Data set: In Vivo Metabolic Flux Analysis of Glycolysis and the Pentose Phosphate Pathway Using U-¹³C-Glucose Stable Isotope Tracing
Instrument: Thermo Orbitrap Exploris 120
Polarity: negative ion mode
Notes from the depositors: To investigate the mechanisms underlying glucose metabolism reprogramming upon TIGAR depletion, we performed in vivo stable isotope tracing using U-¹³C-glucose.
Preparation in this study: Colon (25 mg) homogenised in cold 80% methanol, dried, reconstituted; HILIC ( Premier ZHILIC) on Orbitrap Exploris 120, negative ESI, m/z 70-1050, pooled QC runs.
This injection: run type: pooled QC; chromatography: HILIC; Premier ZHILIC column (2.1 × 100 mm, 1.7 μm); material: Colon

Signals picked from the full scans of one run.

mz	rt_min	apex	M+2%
837.1070	1.39	9.1e4	-
871.0465	1.39	8.4e4	-
860.0896	1.39	8.4e4	-
854.0773	1.39	7.5e4	-
477.0684	1.39	7.4e4	-
699.0816	1.39	6.6e4	-
664.9512	1.39	5.5e4	-
910.9995	1.39	5.5e4	-
853.0810	1.39	5.4e4	-
686.9990	1.39	4.9e4	-
473.2248	1.39	4.6e4	-
661.1168	1.39	4.4e4	-
565.3011	1.39	4.4e4	-
663.9542	1.39	3.8e4	-
473.9739	1.40	3.1e5	13
458.0000	1.40	2.5e5	-
594.0389	1.40	2.3e5	-
593.0406	1.40	1.8e5	-
610.0129	1.40	1.5e5	41
571.0587	1.40	1.4e5	-
472.9761	1.40	1.4e5	-
876.0643	1.40	1.2e5	-
687.9974	1.40	1.2e5	-
457.0021	1.40	1.1e5	-
609.0146	1.40	1.1e5	-
895.0250	1.40	9.8e4	-
894.0274	1.40	9.5e4	-
559.1032	1.40	5.4e4	-
628.9742	1.40	5.3e4	-
553.0860	1.40	5.3e4	-
553.3067	1.40	5.2e4	-
892.0369	1.40	4.7e4	-
1031.0591	1.40	4.7e4	-
929.9592	1.40	4.3e4	-
859.0913	1.40	4.1e4	-
581.2742	1.40	3.6e4	-
627.9761	1.40	3.1e4	-
765.0130	1.41	3.3e5	-
764.0148	1.41	2.6e5	-
786.9954	1.41	1.2e5	-
575.0773	1.41	7.5e4	-
768.0314	1.41	7.2e4	-
405.0478	1.41	6.1e4	-
763.0163	1.41	5.3e4	-
730.0656	1.41	5.2e4	-
654.0479	1.41	5.2e4	-
681.1811	1.41	4.6e4	-
900.0549	1.41	4.2e4	-
631.9953	1.41	3.9e4	-
591.0506	1.41	3.7e4	-
899.0529	1.41	3.7e4	-
729.0698	1.41	3.4e4	-
736.2770	1.41	3.1e4	-
658.3947	1.41	1.5e5	-
785.9964	1.41	1.0e5	-
802.9681	1.41	7.8e4	-
691.9606	1.41	6.9e4	-
801.9694	1.41	6.7e4	-
521.9839	1.41	5.2e4	-
488.9726	1.41	5.2e4	-
656.3793	1.41	4.9e4	-
469.2835	1.41	4.7e4	-
529.3041	1.41	4.5e4	-
752.0550	1.41	4.3e4	-
575.9656	1.41	4.1e4	-
938.0064	1.41	4.0e4	-
556.9204	1.41	3.6e4	-
574.4598	1.41	3.6e4	-
575.4609	1.41	3.0e4	-
792.0228	1.42	3.3e5	60
717.2561	1.42	2.6e5	16
630.3634	1.42	2.1e5	-
716.2578	1.42	1.9e5	-
791.0247	1.42	1.5e5	-
464.0256	1.42	1.0e5	-
445.0544	1.42	8.2e4	-
419.2459	1.42	7.4e4	-
621.0491	1.42	7.0e4	-
638.0181	1.42	5.5e4	-
543.3187	1.42	5.2e4	-
539.9399	1.42	4.3e4	-
421.2263	1.42	4.2e4	-
875.2761	1.42	4.1e4	-
623.0421	1.42	4.0e4	-
573.3307	1.42	3.9e4	-
557.3089	1.42	3.9e4	-
910.2138	1.42	3.7e4	-
585.4505	1.42	3.7e4	-
823.3195	1.42	3.6e4	-
556.9873	1.42	3.5e4	-
409.8099	1.42	3.4e4	-
593.2727	1.42	3.4e4	-
391.0178	1.42	3.3e4	-
637.0221	1.42	3.3e4	-
501.9815	1.43	2.4e5	-
485.0096	1.43	2.1e5	-
523.9639	1.43	1.6e5	15
435.4566	1.43	1.6e5	-
434.9575	1.43	1.5e5	-
580.9644	1.43	1.4e5	-
